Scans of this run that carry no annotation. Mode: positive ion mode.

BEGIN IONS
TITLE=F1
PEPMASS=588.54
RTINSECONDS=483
200.96 10
252.87 8
260.24 7
320.87 9
388.86 16
430.91 7
459.32 7
518.32 9
524.83 15
585.45 7
585.53 11
586.30 9
586.36 7
588.54 100
END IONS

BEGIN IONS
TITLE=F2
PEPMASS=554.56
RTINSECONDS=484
184.89 12
216.92 21
226.95 24
264.27 16
327.37 12
455.85 13
536.54 94
537.54 38
538.55 27
551.63 15
552.35 13
554.37 15
554.55 100
554.87 25
END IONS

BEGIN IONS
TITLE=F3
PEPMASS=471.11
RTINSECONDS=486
116.05 8
116.07 6
172.11 10
173.12 5
226.95 12
288.04 6
333.05 8
336.84 6
428.16 6
468.80 6
469.38 12
471.10 100
471.33 15
471.36 8
END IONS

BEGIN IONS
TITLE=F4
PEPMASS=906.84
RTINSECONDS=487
158.96 18
226.95 100
227.95 16
242.93 17
362.92 20
430.91 18
437.20 16
498.90 19
566.89 22
568.89 15
634.87 23
635.89 16
702.87 40
770.85 41
END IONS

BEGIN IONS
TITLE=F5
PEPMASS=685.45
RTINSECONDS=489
166.12 4
226.95 9
262.18 4
263.12 5
308.89 4
362.93 6
441.23 3
496.25 4
576.54 5
589.53 4
620.73 3
685.43 100
685.53 4
685.59 19
END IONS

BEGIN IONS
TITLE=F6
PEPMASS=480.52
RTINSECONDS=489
103.04 6
146.08 5
221.14 5
228.23 12
234.09 5
241.07 4
243.94 5
256.26 19
268.30 4
285.29 4
298.31 4
320.88 5
478.08 4
480.51 100
END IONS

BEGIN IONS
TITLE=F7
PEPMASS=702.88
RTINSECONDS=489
158.96 30
226.95 100
227.95 10
362.93 18
363.93 10
430.91 58
498.90 15
531.41 8
566.89 12
569.37 8
600.49 25
601.50 12
620.43 9
702.60 30
END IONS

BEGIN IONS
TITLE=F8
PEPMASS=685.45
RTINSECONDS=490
158.97 10
226.95 14
294.95 5
362.93 7
374.41 6
430.91 6
482.82 5
513.05 6
522.60 12
548.34 5
608.89 5
685.44 100
685.60 37
685.68 6
END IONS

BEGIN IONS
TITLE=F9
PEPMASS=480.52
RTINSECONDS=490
88.07 4
130.13 5
158.96 4
172.11 4
228.23 5
229.23 8
243.94 5
256.26 17
257.27 8
265.98 4
285.32 4
441.30 6
480.51 100
480.69 4
END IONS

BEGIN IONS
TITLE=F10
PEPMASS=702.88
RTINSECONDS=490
158.97 34
225.97 10
226.95 100
294.94 12
362.93 41
430.92 49
432.92 11
489.42 10
498.90 17
566.89 18
600.49 17
634.90 10
700.57 10
702.60 29
END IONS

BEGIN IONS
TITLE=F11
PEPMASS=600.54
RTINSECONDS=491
128.81 8
158.96 17
226.95 52
294.94 9
362.92 27
430.91 16
466.82 9
498.89 12
502.49 13
550.82 8
598.40 11
598.90 8
600.53 100
600.88 11
END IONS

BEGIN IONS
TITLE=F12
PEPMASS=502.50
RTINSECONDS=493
90.97 4
158.96 6
184.89 11
226.95 10
228.96 6
252.88 7
294.94 5
301.18 4
320.87 7
362.93 7
388.85 9
500.51 7
502.38 8
502.50 100
END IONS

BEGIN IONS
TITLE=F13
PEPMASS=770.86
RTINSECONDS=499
158.96 32
226.95 100
227.95 12
252.87 9
362.92 30
430.91 50
498.90 30
500.93 11
522.59 10
566.89 32
588.45 9
634.88 20
702.60 14
702.87 16
END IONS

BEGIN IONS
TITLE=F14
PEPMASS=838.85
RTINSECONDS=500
158.96 25
226.95 100
227.95 10
228.95 11
362.92 30
430.91 43
465.22 10
498.90 26
566.89 37
634.88 25
702.60 10
702.86 26
770.86 13
838.84 13
END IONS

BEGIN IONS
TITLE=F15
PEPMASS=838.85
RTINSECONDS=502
158.96 19
226.95 100
294.94 8
362.92 28
430.91 32
498.90 8
566.88 46
568.80 9
634.87 12
636.90 8
702.86 44
703.87 12
770.85 9
838.61 9
END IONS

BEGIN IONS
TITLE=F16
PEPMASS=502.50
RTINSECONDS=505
60.78 17
226.95 41
227.96 8
295.95 9
320.86 15
388.85 20
390.85 13
442.15 9
465.26 9
466.81 10
471.51 9
500.51 12
502.35 12
502.50 100
END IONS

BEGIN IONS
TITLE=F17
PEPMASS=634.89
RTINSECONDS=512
158.96 21
226.95 49
294.93 9
362.92 100
363.93 8
430.91 72
431.92 9
498.90 18
566.88 6
570.37 6
573.77 6
631.43 8
634.55 8
634.91 6
END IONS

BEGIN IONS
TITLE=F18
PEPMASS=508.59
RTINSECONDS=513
158.96 2
256.30 3
257.29 1
270.32 2
284.33 1
285.33 1
371.16 1
374.88 2
417.28 1
505.52 2
506.57 2
508.58 100
508.73 1
508.82 1
END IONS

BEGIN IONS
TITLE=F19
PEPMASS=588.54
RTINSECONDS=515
208.20 2
216.92 2
226.95 2
320.87 3
388.84 4
407.30 2
524.81 2
554.35 3
555.84 2
585.87 2
588.41 4
588.53 100
588.75 2
588.87 3
END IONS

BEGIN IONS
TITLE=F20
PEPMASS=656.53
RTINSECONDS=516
106.17 7
226.95 11
309.13 10
320.86 7
404.35 7
430.91 12
456.84 9
483.51 9
588.53 100
589.53 48
590.54 10
590.60 9
593.90 7
622.36 7
END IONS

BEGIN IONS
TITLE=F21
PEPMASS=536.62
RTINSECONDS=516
81.58 8
175.96 7
250.78 7
254.29 7
265.36 6
283.18 8
284.33 11
337.81 7
453.79 7
503.10 7
533.35 11
534.34 8
534.58 9
536.61 100
END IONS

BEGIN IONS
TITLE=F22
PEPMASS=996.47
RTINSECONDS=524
158.96 17
167.39 8
226.95 48
227.97 10
362.93 23
363.93 9
430.91 100
431.91 17
454.90 9
522.59 16
588.52 34
589.54 13
612.32 9
923.82 8
END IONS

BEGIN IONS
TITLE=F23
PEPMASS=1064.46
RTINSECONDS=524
158.96 15
226.95 62
430.91 15
464.87 9
494.56 33
495.56 11
498.90 100
499.90 10
522.60 9
524.84 8
588.53 20
588.61 10
589.54 10
754.74 10
END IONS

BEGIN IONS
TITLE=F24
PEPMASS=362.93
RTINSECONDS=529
45.74 7
90.98 8
91.20 9
118.67 8
158.96 87
159.96 11
161.27 6
226.95 100
227.95 6
303.15 7
361.04 7
361.32 6
362.69 9
363.25 9
END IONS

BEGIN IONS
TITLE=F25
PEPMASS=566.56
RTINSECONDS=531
196.20 6
208.20 55
209.21 9
226.21 9
226.95 8
264.27 5
294.94 3
362.93 6
430.91 10
530.53 9
531.53 3
548.54 100
549.54 43
550.54 10
END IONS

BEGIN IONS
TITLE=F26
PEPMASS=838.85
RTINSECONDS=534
158.96 13
226.95 100
277.17 10
294.94 15
362.93 10
408.88 9
430.91 24
439.13 9
566.88 12
567.89 13
634.87 12
702.86 21
770.84 13
838.81 9
END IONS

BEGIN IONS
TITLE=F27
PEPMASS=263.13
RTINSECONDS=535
120.44 7
127.72 7
129.99 9
176.07 9
193.60 7
239.83 7
242.87 11
260.74 8
261.03 7
261.13 100
261.17 8
262.89 8
263.12 100
263.16 27
END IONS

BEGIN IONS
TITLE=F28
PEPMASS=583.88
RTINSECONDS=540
161.03 50
184.89 36
226.95 100
242.92 30
265.14 29
282.32 30
321.87 32
362.93 30
447.91 30
537.52 29
548.87 41
555.98 31
562.57 34
581.65 31
END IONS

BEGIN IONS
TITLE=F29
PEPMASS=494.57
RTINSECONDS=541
158.96 1
187.19 1
226.95 3
240.26 2
242.28 1
270.31 2
294.94 1
296.18 1
336.80 1
362.93 2
431.40 2
471.79 1
492.54 1
494.57 100
END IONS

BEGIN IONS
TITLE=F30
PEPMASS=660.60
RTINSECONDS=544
135.12 6
218.92 7
226.26 5
226.95 20
352.29 6
388.84 8
430.90 8
456.84 9
495.26 6
588.54 8
589.53 27
590.55 18
592.81 7
660.59 100
END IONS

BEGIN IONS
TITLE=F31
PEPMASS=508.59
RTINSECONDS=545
158.96 1
256.29 2
257.30 2
270.31 3
285.32 1
306.93 1
309.33 1
382.00 1
415.78 1
485.82 1
506.40 1
508.40 1
508.58 100
508.66 2
END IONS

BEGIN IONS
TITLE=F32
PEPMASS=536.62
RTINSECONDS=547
158.96 7
282.31 7
284.33 11
353.05 6
366.13 6
374.60 7
420.89 7
453.79 9
504.33 7
533.32 7
533.36 13
533.83 13
534.58 9
536.61 100
END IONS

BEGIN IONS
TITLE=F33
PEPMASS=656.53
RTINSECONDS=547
226.95 28
252.88 27
351.29 16
474.93 13
524.82 20
554.37 12
588.19 11
588.53 100
589.53 45
590.56 18
591.53 11
620.41 13
638.92 11
656.53 14
END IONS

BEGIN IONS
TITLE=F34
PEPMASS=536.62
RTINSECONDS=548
158.97 11
160.97 10
230.92 12
240.85 10
285.29 9
285.33 9
322.22 12
485.81 10
492.55 13
494.52 10
533.50 9
534.59 28
534.84 9
536.62 100
END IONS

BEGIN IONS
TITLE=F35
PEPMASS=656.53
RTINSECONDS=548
184.88 23
269.85 13
332.29 13
351.28 25
388.85 16
397.44 15
406.76 14
494.58 15
498.90 22
588.53 100
589.54 62
590.54 14
637.38 16
648.78 14
END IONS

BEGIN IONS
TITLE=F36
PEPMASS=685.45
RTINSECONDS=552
158.97 15
171.06 10
226.95 14
227.95 11
230.94 9
362.93 14
430.91 12
486.43 10
614.55 9
616.53 11
685.44 100
685.50 14
685.56 19
685.60 10
END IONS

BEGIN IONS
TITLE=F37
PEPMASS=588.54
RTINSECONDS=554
133.98 1
184.89 1
205.15 1
226.95 2
252.88 1
281.11 1
320.87 1
344.27 1
362.92 1
574.55 1
586.51 1
588.53 100
588.70 1
588.82 1
END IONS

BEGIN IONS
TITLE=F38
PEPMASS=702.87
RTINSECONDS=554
158.96 51
226.95 91
294.94 18
325.14 11
362.93 43
430.91 100
431.91 11
498.90 15
567.89 13
596.33 11
600.49 27
601.50 11
634.88 12
702.60 13
END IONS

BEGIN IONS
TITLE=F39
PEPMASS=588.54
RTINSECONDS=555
184.90 1
226.95 2
227.96 1
276.94 1
320.87 1
549.81 1
554.88 2
555.34 1
574.55 1
583.63 1
585.40 1
585.61 1
586.52 2
588.53 100
END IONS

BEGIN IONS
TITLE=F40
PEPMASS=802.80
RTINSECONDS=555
158.96 17
205.04 9
226.95 100
362.92 22
430.91 31
494.58 13
498.90 29
500.90 9
504.88 10
566.89 12
588.52 10
634.87 12
702.87 13
733.56 9
END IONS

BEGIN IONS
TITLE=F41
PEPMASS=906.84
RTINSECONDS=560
226.95 100
294.93 10
362.92 18
430.91 26
438.04 7
498.90 13
500.89 8
504.34 7
576.31 7
634.88 25
702.86 11
703.86 9
770.84 9
904.57 10
END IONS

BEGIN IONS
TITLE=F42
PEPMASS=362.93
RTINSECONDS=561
153.03 4
158.96 100
188.67 5
226.95 89
226.99 5
227.96 4
228.95 5
274.08 5
296.08 5
360.26 5
360.37 6
361.14 11
361.15 5
363.23 4
END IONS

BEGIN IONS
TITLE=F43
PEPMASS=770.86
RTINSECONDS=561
90.98 8
158.96 19
226.95 100
227.95 8
230.93 9
242.93 8
294.94 19
362.92 26
430.91 35
431.92 9
483.57 8
498.90 39
566.89 20
634.88 18
END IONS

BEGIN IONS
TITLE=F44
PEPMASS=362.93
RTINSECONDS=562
156.99 5
158.96 100
159.96 7
226.95 94
227.95 9
228.95 6
249.15 7
252.11 5
263.12 7
319.15 6
360.37 9
361.29 5
363.19 5
363.25 11
END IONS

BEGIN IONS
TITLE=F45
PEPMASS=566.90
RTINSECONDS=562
158.96 49
196.21 13
208.21 79
209.21 20
226.95 100
264.26 16
294.94 22
362.92 69
430.91 25
530.52 22
531.53 15
548.54 45
549.54 21
564.61 14
END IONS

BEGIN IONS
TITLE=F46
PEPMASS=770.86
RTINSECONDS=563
158.96 50
174.04 12
226.95 100
228.97 10
258.67 13
298.91 10
362.92 37
363.93 10
430.91 67
498.90 39
566.88 63
634.86 29
702.86 21
753.71 10
END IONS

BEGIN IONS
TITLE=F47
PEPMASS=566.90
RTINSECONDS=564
158.96 23
208.20 52
209.21 11
226.95 80
264.27 8
294.94 21
362.92 74
430.91 62
498.90 11
548.54 100
549.54 43
550.55 11
564.38 9
566.62 22
END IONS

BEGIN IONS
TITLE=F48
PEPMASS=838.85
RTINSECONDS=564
158.96 43
174.15 10
226.95 100
227.96 12
277.18 16
362.93 20
430.92 34
498.90 13
566.89 31
567.90 11
634.88 27
635.87 14
702.86 25
770.84 19
END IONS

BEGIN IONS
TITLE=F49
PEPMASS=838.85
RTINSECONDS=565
158.96 15
226.95 100
227.95 16
294.94 10
362.92 19
363.93 8
430.91 45
498.89 19
566.88 51
567.88 8
634.88 18
702.86 41
770.85 13
838.84 8
END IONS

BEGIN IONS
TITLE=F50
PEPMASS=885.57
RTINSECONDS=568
107.97 10
190.10 9
226.95 43
227.95 10
313.18 10
362.92 17
430.91 31
476.33 10
502.92 10
522.59 26
583.87 10
588.52 11
719.86 12
885.55 100
END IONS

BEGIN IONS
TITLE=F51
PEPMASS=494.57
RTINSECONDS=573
147.13 2
156.13 2
158.96 3
201.10 2
219.00 2
226.95 9
330.46 2
362.93 5
469.79 2
485.48 2
492.49 2
492.53 2
494.45 2
494.56 100
END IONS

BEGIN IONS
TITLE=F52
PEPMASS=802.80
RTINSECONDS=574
158.97 16
200.95 9
225.73 8
226.95 100
227.36 8
352.83 8
420.96 8
430.91 20
465.21 8
498.91 32
499.91 8
656.27 8
735.57 8
802.50 10
END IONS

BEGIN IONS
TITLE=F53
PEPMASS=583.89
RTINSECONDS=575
191.00 47
226.95 100
243.94 68
254.28 51
282.30 51
294.93 48
299.41 48
379.94 50
430.92 74
470.93 50
562.56 50
563.56 45
580.63 47
582.38 54
END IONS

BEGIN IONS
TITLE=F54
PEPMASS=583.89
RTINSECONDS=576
106.95 33
226.95 100
243.94 53
278.29 27
430.94 28
443.12 28
446.90 28
468.84 29
510.58 31
511.36 28
545.53 34
580.60 43
581.62 34
582.28 34
END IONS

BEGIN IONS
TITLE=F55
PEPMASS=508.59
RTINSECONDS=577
182.15 2
233.07 2
242.28 2
254.30 2
256.26 2
256.30 3
270.31 3
284.33 2
321.12 2
441.46 2
475.82 3
506.53 2
508.58 100
508.95 2
END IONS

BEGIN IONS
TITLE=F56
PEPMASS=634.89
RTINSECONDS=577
115.56 9
158.96 26
160.97 7
163.14 7
226.95 100
292.96 7
294.94 25
362.93 49
430.91 37
439.17 7
486.07 7
498.90 19
633.34 8
634.65 7
END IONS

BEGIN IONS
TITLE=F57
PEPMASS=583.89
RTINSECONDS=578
158.97 100
190.07 67
226.95 72
292.30 64
293.30 59
294.94 57
341.26 52
379.91 57
523.59 55
547.37 78
563.56 53
580.63 69
581.37 76
581.64 52
END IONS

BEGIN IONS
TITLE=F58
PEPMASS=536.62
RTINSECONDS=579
172.11 7
266.28 6
268.30 6
270.31 6
351.58 7
492.55 7
495.30 6
532.12 8
533.32 6
534.31 6
534.34 10
534.60 13
536.61 100
536.72 8
END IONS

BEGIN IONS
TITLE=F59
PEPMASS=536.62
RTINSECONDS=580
158.96 6
226.95 14
254.28 7
270.31 6
282.32 7
286.30 5
345.95 5
471.79 6
492.54 8
493.54 6
533.34 6
534.33 5
534.59 9
536.61 100
END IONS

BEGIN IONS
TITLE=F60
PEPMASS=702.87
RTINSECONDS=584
158.96 15
226.95 65
227.95 5
362.92 37
430.91 100
431.92 9
498.90 27
499.89 6
522.59 6
566.89 33
568.89 8
634.88 11
700.44 6
702.85 6
END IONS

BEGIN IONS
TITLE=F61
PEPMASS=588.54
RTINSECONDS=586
158.96 3
184.89 2
226.95 2
362.92 2
406.69 2
421.15 2
498.89 2
555.37 2
585.40 2
585.87 3
586.51 2
588.36 2
588.40 2
588.53 100
END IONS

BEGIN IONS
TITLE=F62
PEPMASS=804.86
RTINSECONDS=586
146.11 16
158.96 12
226.95 100
235.13 8
257.16 8
362.92 15
363.93 10
430.91 30
431.92 11
463.85 8
498.90 43
634.87 38
802.07 8
804.59 8
END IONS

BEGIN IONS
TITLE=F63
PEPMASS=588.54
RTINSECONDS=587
116.95 2
226.95 5
242.93 2
276.93 2
277.26 2
299.32 2
335.18 2
381.29 2
524.82 2
556.55 2
563.92 2
586.48 2
586.95 2
588.53 100
END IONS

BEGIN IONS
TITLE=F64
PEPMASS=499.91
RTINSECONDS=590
93.83 4
144.57 4
158.96 16
162.94 6
226.95 100
251.16 5
288.03 5
292.97 5
294.93 10
362.93 24
430.90 8
496.57 5
496.80 5
497.31 4
END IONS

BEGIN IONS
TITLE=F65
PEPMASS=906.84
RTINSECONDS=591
158.96 16
226.95 100
227.95 7
294.94 14
298.05 7
311.93 7
362.92 16
430.91 21
498.90 11
566.88 14
634.87 15
702.86 16
770.85 25
838.84 8
END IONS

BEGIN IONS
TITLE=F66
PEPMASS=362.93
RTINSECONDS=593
91.50 5
110.58 7
158.96 80
226.81 5
226.95 100
227.95 5
228.95 9
267.17 5
360.24 5
361.16 7
361.19 7
361.27 7
363.20 8
363.25 6
END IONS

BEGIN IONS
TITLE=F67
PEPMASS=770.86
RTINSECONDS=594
158.96 24
226.95 100
362.92 11
430.80 8
430.91 20
432.91 8
474.88 9
498.89 27
499.90 7
566.88 21
567.03 8
567.89 9
634.87 25
770.65 9
END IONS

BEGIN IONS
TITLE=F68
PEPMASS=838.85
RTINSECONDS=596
158.96 31
226.95 100
227.95 10
228.96 8
294.94 10
362.93 18
430.91 40
498.90 16
566.89 42
634.88 18
702.86 45
703.86 9
770.85 11
771.87 8
END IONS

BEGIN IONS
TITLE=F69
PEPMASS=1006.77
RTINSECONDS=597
226.95 100
228.96 9
264.93 9
294.94 9
362.93 14
430.92 10
431.18 9
522.58 11
566.89 10
694.82 9
702.86 25
767.39 9
770.84 11
838.83 17
END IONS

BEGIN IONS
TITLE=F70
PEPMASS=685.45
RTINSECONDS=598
135.05 1
158.96 1
226.95 4
238.95 1
362.92 1
430.91 2
448.90 1
566.90 1
615.55 2
685.19 2
685.32 1
685.44 100
685.60 1
685.78 1
END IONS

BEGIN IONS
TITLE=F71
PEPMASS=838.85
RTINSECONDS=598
90.98 7
131.91 7
148.31 8
226.95 100
228.96 7
362.92 19
374.77 7
430.91 27
498.90 12
566.89 24
567.89 10
634.88 12
702.86 18
704.88 10
END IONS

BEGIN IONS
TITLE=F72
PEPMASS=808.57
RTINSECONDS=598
100.11 7
125.34 7
146.12 100
147.12 6
150.13 6
226.95 49
243.94 6
361.24 7
362.92 9
421.84 8
430.92 8
434.90 8
498.89 9
702.87 9
END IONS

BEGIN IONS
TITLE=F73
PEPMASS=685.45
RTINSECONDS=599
158.96 1
226.95 3
240.10 1
259.01 1
359.03 2
430.91 1
510.80 1
614.54 1
626.14 1
683.42 1
685.24 1
685.43 100
685.54 1
685.58 1
END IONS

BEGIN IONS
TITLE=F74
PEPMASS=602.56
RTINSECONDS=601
158.96 6
172.12 4
226.95 31
226.99 4
227.95 5
294.94 4
362.93 12
363.92 5
430.92 9
498.90 5
587.56 4
599.38 6
602.55 100
602.66 5
END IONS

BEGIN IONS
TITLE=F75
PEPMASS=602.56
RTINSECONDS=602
158.96 9
226.95 24
362.92 11
364.92 3
420.88 3
430.91 11
498.90 3
512.38 3
566.88 4
570.35 3
586.88 3
599.92 3
600.52 4
602.55 100
END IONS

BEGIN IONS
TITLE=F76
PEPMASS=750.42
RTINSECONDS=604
158.96 20
226.95 20
294.93 8
318.95 8
362.92 9
430.91 14
664.95 8
693.34 12
695.34 9
709.38 100
710.38 40
711.37 33
712.38 22
747.72 8
END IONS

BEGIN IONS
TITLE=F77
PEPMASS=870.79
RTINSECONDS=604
158.96 24
226.95 100
301.18 12
362.92 29
380.74 12
428.98 13
430.92 30
447.89 15
498.91 12
566.88 18
599.86 13
719.84 15
770.84 15
838.83 15
END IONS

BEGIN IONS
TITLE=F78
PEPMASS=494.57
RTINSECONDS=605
71.58 3
100.03 4
107.97 3
158.96 7
184.89 3
190.87 3
226.95 27
243.94 3
294.95 3
362.93 8
391.54 3
430.92 3
465.19 4
494.57 100
END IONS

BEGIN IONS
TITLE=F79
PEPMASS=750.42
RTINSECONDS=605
226.95 7
362.93 5
385.16 4
430.91 5
653.32 5
696.35 5
709.38 100
710.38 44
711.38 60
712.39 24
713.40 8
723.01 5
746.61 5
747.86 5
END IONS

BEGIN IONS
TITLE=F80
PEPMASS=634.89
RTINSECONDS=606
158.96 27
226.95 100
227.95 7
294.94 7
298.91 8
362.93 85
363.93 8
430.91 92
431.91 11
495.21 6
498.90 42
566.88 13
567.91 5
634.57 20
END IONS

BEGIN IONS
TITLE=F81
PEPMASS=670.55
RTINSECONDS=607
158.96 12
226.95 71
270.97 13
311.29 17
363.93 16
384.38 14
430.91 15
498.89 21
500.91 10
599.88 12
602.55 100
602.61 14
603.54 30
670.47 15
END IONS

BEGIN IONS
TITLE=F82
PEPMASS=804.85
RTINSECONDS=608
132.99 10
146.12 14
226.95 100
242.92 11
362.92 26
363.93 10
430.92 20
431.92 15
448.98 10
498.90 33
566.89 12
602.56 10
634.88 12
666.79 13
END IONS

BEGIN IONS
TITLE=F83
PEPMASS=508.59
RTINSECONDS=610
172.12 2
226.95 2
256.27 3
260.17 2
270.31 3
282.33 2
370.57 2
464.98 2
471.09 2
505.51 2
506.34 2
508.26 2
508.58 100
508.67 2
END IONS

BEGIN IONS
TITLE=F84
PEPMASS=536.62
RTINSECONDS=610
163.01 6
240.25 5
240.27 5
247.54 6
252.89 5
268.30 4
270.32 4
336.93 9
366.11 4
450.22 4
533.32 5
533.88 5
534.59 9
536.61 100
END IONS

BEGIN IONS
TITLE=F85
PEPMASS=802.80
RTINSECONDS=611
158.96 30
207.96 10
226.95 100
227.95 12
300.96 9
362.93 38
430.91 27
431.90 8
446.88 9
498.90 33
566.89 14
634.88 17
672.86 8
770.85 10
END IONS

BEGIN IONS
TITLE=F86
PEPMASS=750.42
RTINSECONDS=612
226.95 4
693.35 5
694.36 2
709.38 100
710.39 41
711.38 51
712.38 21
713.39 3
750.41 2
END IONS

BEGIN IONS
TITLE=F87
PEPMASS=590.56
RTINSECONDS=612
178.91 7
262.25 8
286.30 6
294.32 6
320.86 8
456.85 10
519.33 7
554.36 6
574.56 18
575.55 7
587.55 14
588.53 100
590.39 8
590.55 100
END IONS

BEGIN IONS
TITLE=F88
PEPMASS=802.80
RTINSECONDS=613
158.96 32
226.82 10
226.95 100
235.14 8
236.14 8
294.94 7
314.10 8
362.92 27
371.28 8
430.91 16
430.96 8
498.90 41
566.88 15
800.64 8
END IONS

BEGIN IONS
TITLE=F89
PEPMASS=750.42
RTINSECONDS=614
693.35 3
694.35 2
709.38 100
710.39 47
711.38 44
712.38 21
713.39 3
750.41 3
END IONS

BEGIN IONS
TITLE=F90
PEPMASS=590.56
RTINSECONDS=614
94.06 5
136.10 4
158.96 4
216.92 4
226.95 11
262.25 5
459.34 5
488.49 5
574.54 7
587.55 7
588.53 53
590.40 7
590.45 5
590.55 100
END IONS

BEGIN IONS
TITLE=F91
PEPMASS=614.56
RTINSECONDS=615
158.96 5
185.04 5
216.92 5
226.95 14
256.25 5
379.92 4
449.03 5
529.32 5
566.88 5
584.36 5
594.58 7
611.66 4
612.58 8
614.54 100
END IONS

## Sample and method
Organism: Cyanobacteria
Instrument: maXis
Preparation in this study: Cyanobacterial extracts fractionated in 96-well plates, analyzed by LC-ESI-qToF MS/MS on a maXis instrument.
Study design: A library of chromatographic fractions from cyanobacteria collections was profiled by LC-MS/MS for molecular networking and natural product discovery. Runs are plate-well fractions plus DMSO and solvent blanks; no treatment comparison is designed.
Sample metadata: method: LC-ESI-qToF MS/MS, maXis
Project: Cyanobacteria
Repository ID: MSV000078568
